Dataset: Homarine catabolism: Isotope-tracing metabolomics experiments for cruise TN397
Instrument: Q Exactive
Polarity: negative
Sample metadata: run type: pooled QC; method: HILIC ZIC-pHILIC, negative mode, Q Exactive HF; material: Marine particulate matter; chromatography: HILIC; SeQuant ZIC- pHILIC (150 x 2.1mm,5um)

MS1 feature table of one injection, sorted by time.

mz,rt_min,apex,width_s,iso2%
136.891,9.07,2.3e5,62,-
132.953,9.07,1.5e5,26,-
209.934,9.07,1.1e5,36,-
214.081,9.07,8.3e4,25,-
270.112,9.07,7.7e4,10,-
187.097,9.07,5.3e4,13,-
256.060,9.08,7.8e4,16,-
256.236,9.08,5.1e4,13,-
130.956,9.10,3.4e5,29,-
61.001,9.10,1.6e5,8,-
135.894,9.10,7.4e4,43,-
184.927,9.10,4.6e4,15,-
99.019,9.11,1.6e5,22,-
159.905,9.11,4.8e4,23,-
93.019,9.11,4.5e4,13,-
244.083,9.13,4.5e5,20,-
210.931,9.13,3.8e5,38,-
170.996,9.13,8.4e4,16,-
146.035,9.13,7.6e4,34,-
211.931,9.13,6.6e4,21,-
182.929,9.13,6.6e4,22,-
93.045,9.13,5.4e4,24,-
167.013,9.16,1.2e5,35,-
132.867,9.16,6.9e4,36,-
289.070,9.17,1.9e5,14,-
202.073,9.19,1.2e5,9,-
169.051,9.19,5.0e4,10,-
164.057,9.19,4.5e4,6,-
138.874,9.20,8.2e4,20,-
332.916,9.20,6.2e4,33,-
167.836,9.20,5.4e4,41,-
171.831,9.20,4.7e4,26,-
152.002,9.20,4.6e4,24,-
155.910,9.22,2.3e5,17,-
157.907,9.22,1.6e5,31,-
286.912,9.22,1.3e5,36,-
312.909,9.22,8.1e4,25,-
136.877,9.22,7.7e4,24,-
122.035,9.23,2.8e5,6,-
330.919,9.23,1.3e5,29,-
96.920,9.23,6.6e4,14,-
140.046,9.25,7.5e4,39,-
258.099,9.25,6.0e4,17,-
291.067,9.25,5.1e4,14,-
143.035,9.25,4.8e4,18,-
193.073,9.25,4.5e4,10,-
179.057,9.26,1.0e5,8,-
200.094,9.26,9.8e4,5,-
150.030,9.26,5.5e4,36,-
164.082,9.26,5.0e4,10,-
142.040,9.26,4.9e4,23,-
154.061,9.26,4.4e4,10,-
185.949,9.28,4.7e4,24,-
61.017,9.29,3.6e5,6,-
412.148,9.31,8.0e4,11,-
96.921,9.31,6.8e4,18,-
331.919,9.31,4.3e4,20,-
214.080,9.33,5.5e4,29,-
108.936,9.33,4.8e4,26,-
172.062,9.34,1.6e5,10,-
108.056,9.34,1.6e5,8,-
202.073,9.34,1.3e5,8,-
162.077,9.34,9.2e4,19,-
225.089,9.34,8.5e4,13,-
113.035,9.34,8.2e4,18,-
104.024,9.34,7.9e4,51,-
195.044,9.34,7.1e4,26,-
183.067,9.34,7.0e4,22,-
146.054,9.34,5.8e4,27,-
94.004,9.34,5.7e4,10,-
205.073,9.34,5.4e4,10,-
115.029,9.34,4.9e4,23,-
203.093,9.34,4.3e4,17,-
154.017,9.36,1.5e5,31,-
184.062,9.36,1.1e5,8,-
216.089,9.36,7.1e4,20,-
204.089,9.36,6.9e4,9,-
155.011,9.36,5.5e4,10,-
183.951,9.36,4.8e4,37,-
119.035,9.36,4.8e4,22,-
92.959,9.37,7.0e4,22,-
122.035,9.39,3.7e5,7,-
66.009,9.39,2.9e5,14,-
147.067,9.39,2.8e5,9,-
135.067,9.39,2.3e5,6,-
173.083,9.39,2.1e5,8,-
160.062,9.39,1.7e5,10,-
84.019,9.39,1.4e5,10,-
179.057,9.39,1.3e5,10,-
172.028,9.39,1.1e5,10,-
200.094,9.39,1.1e5,8,-
151.062,9.39,1.0e5,7,-
174.078,9.39,9.4e4,9,-
178.062,9.39,8.2e4,13,-
117.020,9.39,7.6e4,10,-
166.062,9.39,7.4e4,7,-
213.089,9.39,7.1e4,7,-
110.024,9.39,7.0e4,17,-
186.043,9.39,6.8e4,14,-
188.093,9.39,6.7e4,25,-
174.067,9.39,6.7e4,13,-
259.130,9.39,6.5e4,19,-
201.089,9.39,6.0e4,7,-
193.073,9.39,5.8e4,19,-
174.025,9.39,4.7e4,29,-
200.058,9.39,4.4e4,20,-
134.054,9.39,4.2e4,7,-
118.040,9.40,4.3e5,25,-
175.062,9.40,2.7e5,8,-
99.019,9.40,1.2e5,12,-
133.040,9.40,1.2e5,8,-
158.071,9.40,5.5e4,7,-
93.000,9.40,5.3e4,31,-
93.020,9.42,5.6e4,11,-
188.057,9.42,5.4e4,24,-
121.059,9.42,4.4e4,10,-
72.942,9.43,4.6e5,11,-
196.065,9.43,1.7e5,70,-
94.924,9.45,3.8e5,83,-
61.001,9.46,2.4e5,9,-
129.055,9.46,4.5e4,44,-
248.054,9.49,2.4e5,117,-
288.909,9.51,4.8e4,40,-
87.971,9.53,1.0e5,14,-
112.998,9.54,1.1e5,13,-
122.035,9.56,2.8e5,8,-
120.056,9.57,3.5e5,28,-
93.008,9.57,2.6e5,27,-
76.987,9.57,1.8e5,8,-
158.046,9.57,6.7e4,7,-
155.035,9.57,5.4e4,19,-
180.066,9.59,5.1e4,25,-
114.055,9.60,1.4e5,10,-
80.964,9.62,3.3e5,37,-
122.035,9.62,2.2e5,29,-
99.019,9.62,1.2e5,9,-
156.997,9.62,7.7e4,29,-
232.925,9.62,6.9e4,37,-
247.061,9.62,6.2e4,50,-
125.035,9.63,9.9e4,27,-
152.995,9.65,2.2e5,12,-
318.061,9.71,6.7e4,16,-
116.001,9.71,5.1e4,32,-
61.002,9.73,1.6e5,8,-
282.085,9.73,7.0e4,12,-
183.951,9.73,4.7e4,16,-
99.019,9.74,1.0e5,8,-
156.004,9.74,6.0e4,12,-
110.925,9.78,1.5e5,30,-
214.081,9.78,4.2e4,5,-
99.019,9.84,1.1e5,8,-
187.097,9.84,6.2e4,13,-
91.029,9.85,3.9e5,9,-
109.040,9.87,4.6e5,8,-
257.939,9.87,2.4e5,14,-
96.921,9.87,8.2e4,85,-
259.936,9.87,7.9e4,8,-
450.140,9.95,1.3e5,16,-
414.163,9.95,8.0e4,17,-
412.148,9.95,5.0e4,13,-
109.040,9.99,3.6e5,7,-
99.019,9.99,9.0e4,8,-
105.018,10.01,7.0e4,12,-
109.040,10.04,4.4e5,13,-
141.066,10.04,1.0e5,11,-
162.096,10.06,3.3e5,11,-
149.045,10.06,8.8e4,12,-
202.040,10.06,7.2e4,11,-
204.037,10.06,5.3e4,11,-
289.070,10.07,3.2e5,10,35
166.063,10.07,1.1e5,11,-
143.045,10.07,5.8e4,11,-
144.085,10.07,4.2e4,9,-
253.093,10.07,4.2e4,13,-
96.918,10.10,6.1e4,12,-
61.017,10.12,2.7e5,5,-
61.998,10.12,4.5e4,6,-
61.017,10.15,2.9e5,8,-
155.011,10.15,1.0e5,9,-
97.018,10.15,4.8e4,11,-
99.019,10.18,8.9e4,7,-
167.012,10.22,2.0e5,27,-
89.969,10.27,4.0e5,25,-
187.061,10.27,7.2e4,14,-
99.019,10.30,8.7e4,5,-
122.035,10.41,1.4e5,13,-
327.120,10.41,1.2e5,10,-
99.019,10.42,8.1e4,7,-
112.998,10.44,1.4e5,97,-
245.114,10.44,4.5e4,16,-
94.924,10.48,3.6e5,12,-
518.989,10.55,4.5e4,6,-
270.112,10.55,4.4e4,12,-
167.020,10.56,2.3e5,11,-
250.049,10.56,7.2e4,46,-
127.050,10.56,6.7e4,13,-
622.998,10.58,6.3e4,17,-
331.480,10.59,8.4e4,18,-
99.019,10.59,7.0e4,12,-
119.089,10.61,1.2e5,9,-
145.069,10.62,2.0e5,9,-
305.977,10.62,1.0e5,31,-
382.486,10.62,8.7e4,13,-
436.488,10.62,8.3e4,6,-
383.485,10.62,6.5e4,20,-
384.483,10.62,6.4e4,6,-
252.974,10.62,6.3e4,26,-
595.498,10.62,4.9e4,19,-
837.341,10.62,4.7e4,19,-
519.987,10.62,4.2e4,24,-
160.061,10.64,1.7e5,7,-
328.484,10.64,1.5e5,20,-
146.966,10.64,5.2e4,36,-
164.086,10.65,1.0e5,8,-
466.984,10.65,5.9e4,36,-
410.985,10.65,5.7e4,16,-
694.003,10.65,4.6e4,13,-
277.093,10.67,1.2e5,11,-
357.982,10.67,8.0e4,22,-
597.495,10.67,7.1e4,22,-
625.993,10.67,5.7e4,6,-
381.488,10.67,5.2e4,13,-
598.494,10.67,5.2e4,16,-
516.991,10.67,4.9e4,28,-
490.490,10.68,7.6e4,23,-
345.131,10.68,6.9e4,11,-
332.478,10.68,5.5e4,17,-
353.988,10.68,5.0e4,24,-
330.482,10.70,1.3e5,31,-
199.970,10.70,1.1e5,37,-
461.991,10.70,9.8e4,11,-
203.056,10.70,6.9e4,9,-
437.487,10.70,5.9e4,22,-
838.006,10.70,5.9e4,20,-
434.491,10.70,5.8e4,10,-
435.490,10.70,5.6e4,23,-
178.949,10.70,4.6e4,13,-
106.922,10.72,1.7e5,29,-
694.668,10.72,4.2e4,21,-
125.945,10.73,2.8e5,37,-
301.983,10.73,2.7e5,32,-
123.948,10.73,2.7e5,33,-
303.980,10.73,2.5e5,31,-
462.990,10.73,2.2e5,28,71
108.919,10.73,2.1e5,33,-
329.483,10.73,2.0e5,27,-
355.985,10.73,1.3e5,28,-
515.993,10.73,1.1e5,18,-
411.984,10.73,1.0e5,20,-
127.942,10.73,9.6e4,34,-
99.019,10.73,9.1e4,8,-
358.980,10.73,8.5e4,19,-
80.024,10.73,8.3e4,32,-
623.996,10.73,7.9e4,20,-
488.493,10.73,7.4e4,19,-
489.491,10.73,7.4e4,18,-
110.916,10.73,6.7e4,35,-
622.000,10.73,5.8e4,16,-
695.334,10.73,5.5e4,17,-
352.989,10.73,5.5e4,14,-
513.996,10.73,4.7e4,6,-
836.009,10.73,4.7e4,21,-
302.981,10.73,4.4e4,16,-
498.991,10.73,4.3e4,15,-
144.969,10.75,3.7e5,35,-
250.976,10.75,1.9e5,35,-
356.983,10.75,1.8e5,31,-
246.982,10.75,1.6e5,40,-
354.986,10.75,1.6e5,31,-
409.986,10.75,1.4e5,20,-
91.966,10.75,1.4e5,34,-
299.986,10.75,1.3e5,32,-
407.989,10.75,1.1e5,29,-
517.990,10.75,1.0e5,20,-
596.497,10.75,8.1e4,12,-
840.003,10.75,7.1e4,6,-
408.988,10.75,6.5e4,25,-
624.995,10.75,6.3e4,8,-
544.492,10.75,5.4e4,16,-
570.993,10.75,5.2e4,15,-
542.495,10.75,5.0e4,18,-
458.996,10.75,4.7e4,16,-
106.922,10.76,1.8e5,6,-
460.993,10.76,1.4e5,31,-
327.486,10.76,8.0e4,17,-
491.488,10.76,5.7e4,14,-
174.077,10.78,2.6e5,9,-
157.010,10.79,6.1e4,8,-
184.007,10.84,2.2e5,172,-
110.925,10.86,4.0e5,35,75
118.050,10.86,2.0e5,10,-
146.866,10.86,1.5e5,41,-
114.919,10.86,7.9e4,10,-
148.863,10.86,7.1e4,22,-
195.044,10.86,6.9e4,12,-
112.984,10.86,6.0e4,65,-
199.004,10.86,5.8e4,8,-
94.924,10.87,3.7e5,10,-
144.869,10.87,1.5e5,58,-
126.902,10.87,1.4e5,10,-
128.900,10.87,9.9e4,13,-
305.088,10.87,7.7e4,15,-
330.919,10.89,1.1e5,4,-
219.045,10.89,7.8e4,11,-
189.088,10.89,7.2e4,8,-
100.970,10.89,6.7e4,23,-
157.907,10.90,4.2e5,4,-
217.048,10.90,2.9e5,9,-
219.927,10.90,2.3e5,4,-
217.930,10.90,2.2e5,4,-
92.959,10.90,2.1e5,15,-
257.939,10.90,1.9e5,14,-
99.019,10.90,1.3e5,8,-
162.078,10.90,8.0e4,21,-
94.956,10.90,8.0e4,9,-
181.965,10.90,7.9e4,8,-
253.093,10.90,6.7e4,25,-
312.909,10.90,6.6e4,4,-
259.936,10.90,5.8e4,8,-
183.067,10.90,4.7e4,19,-
76.987,10.92,2.0e5,4,-
136.891,10.92,1.6e5,9,-
245.043,10.92,1.4e5,9,-
159.905,10.92,1.1e5,4,-
209.934,10.92,1.1e5,15,-
76.003,10.92,9.5e4,8,-
108.936,10.92,7.5e4,15,-
247.041,10.92,7.3e4,6,-
135.894,10.92,7.2e4,7,-
181.071,10.93,7.4e4,10,-
96.918,10.93,6.8e4,16,-
214.080,10.93,6.7e4,6,-
97.018,10.93,6.3e4,12,-
210.078,10.93,4.6e4,7,-
164.082,10.93,4.3e4,8,-
79.956,10.95,1.1e5,11,-
61.998,10.95,8.9e4,9,-
74.961,10.95,6.3e4,12,-
167.836,10.95,5.9e4,12,-
151.062,10.95,5.3e4,13,-
93.000,10.97,8.1e4,23,-
101.060,11.00,3.0e5,61,-
108.039,11.00,6.2e4,23,-
128.034,11.01,5.9e4,23,-
136.051,11.03,3.7e5,12,-
122.035,11.03,2.9e5,9,-
66.008,11.03,2.6e5,12,-
99.019,11.03,2.1e5,16,-
189.078,11.03,1.6e5,6,-
160.051,11.03,9.0e4,13,-
135.067,11.03,7.4e4,12,-
184.062,11.03,7.1e4,22,-
169.833,11.03,6.6e4,14,-
330.061,11.03,6.3e4,21,-
169.098,11.03,5.5e4,7,-
150.030,11.03,5.3e4,13,-
225.089,11.03,4.7e4,21,-
211.912,11.03,4.5e4,7,-
143.107,11.04,2.9e5,134,-
195.051,11.04,9.7e4,9,-
232.925,11.04,7.6e4,25,-
61.027,11.04,7.3e4,10,-
91.039,11.04,5.3e4,23,-
191.093,11.04,5.1e4,10,-
176.082,11.04,4.9e4,6,-
115.014,11.04,4.6e4,39,-
94.037,11.04,4.2e4,34,-
154.061,11.06,1.4e5,12,-
115.039,11.06,1.3e5,16,-
170.833,11.06,4.3e4,12,-
132.983,11.07,1.3e5,24,-
288.909,11.09,4.6e4,9,-
134.981,11.11,4.9e4,16,-
321.050,11.12,9.7e4,16,-
286.912,11.12,9.4e4,19,-
80.011,11.12,5.0e4,24,-
115.002,11.14,2.3e5,5,-
113.023,11.14,4.3e4,11,-
156.943,11.14,4.2e4,14,-
95.979,11.16,4.3e5,17,-
95.975,11.16,2.3e5,15,-
84.019,11.16,1.2e5,8,-
165.040,11.16,1.1e5,12,-
148.961,11.16,8.6e4,41,-
104.024,11.16,8.0e4,8,-
140.965,11.16,6.2e4,24,-
79.029,11.16,5.4e4,16,-
117.091,11.16,4.5e4,14,-
286.107,11.17,5.4e4,12,-
85.028,11.20,2.7e5,24,-
312.131,11.20,1.9e5,11,-
145.013,11.20,7.0e4,10,-
250.130,11.22,4.4e4,8,-
178.036,11.23,1.1e5,12,-
135.970,11.23,5.9e4,114,-
169.098,11.23,5.3e4,13,-
61.027,11.25,9.4e4,11,-
99.044,11.27,5.2e4,12,-
123.055,11.28,2.6e5,31,-
137.046,11.28,5.3e4,20,-
